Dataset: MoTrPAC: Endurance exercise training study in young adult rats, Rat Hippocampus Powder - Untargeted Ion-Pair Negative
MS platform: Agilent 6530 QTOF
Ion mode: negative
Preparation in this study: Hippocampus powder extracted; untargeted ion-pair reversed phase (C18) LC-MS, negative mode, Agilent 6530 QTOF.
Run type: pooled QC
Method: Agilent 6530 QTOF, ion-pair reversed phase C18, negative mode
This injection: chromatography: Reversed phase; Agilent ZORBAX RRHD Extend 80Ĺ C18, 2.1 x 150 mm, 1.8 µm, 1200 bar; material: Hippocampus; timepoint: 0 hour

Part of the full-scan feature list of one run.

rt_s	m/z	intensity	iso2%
588	709.115	1.7e3	-
588	1079.934	1.5e3	-
588	725.057	1.2e3	-
589	780.388	2.7e3	-
589	306.076	2.5e3	-
589	1001.982	2.1e3	-
590	777.412	4.0e3	-
590	904.016	4.0e3	-
590	800.035	2.3e3	-
590	806.049	2.1e3	-
590	1107.141	1.9e3	-
590	765.057	1.8e3	-
590	1180.030	1.7e3	-
590	556.904	1.6e3	-
590	1017.965	1.4e3	-
591	1146.042	3.7e3	-
591	696.144	2.4e3	-
591	1169.091	2.0e3	-
591	458.938	2.0e3	-
591	1102.077	2.0e3	-
591	1189.113	1.8e3	-
591	1104.043	1.5e3	-
592	436.956	4.8e3	-
592	885.968	4.7e3	-
592	545.973	2.7e3	-
592	1042.058	2.5e3	-
592	1048.075	2.3e3	-
592	907.951	1.7e3	-
592	1160.913	1.3e3	-
593	1062.944	4.6e3	-
593	720.012	4.3e3	-
593	716.936	2.5e3	-
593	863.987	2.3e3	-
593	1056.930	2.1e3	-
593	641.205	1.9e3	-
593	1046.982	1.9e3	-
593	973.001	1.7e3	-
594	685.006	5.3e3	-
594	803.967	3.8e3	18
594	782.017	2.4e3	-
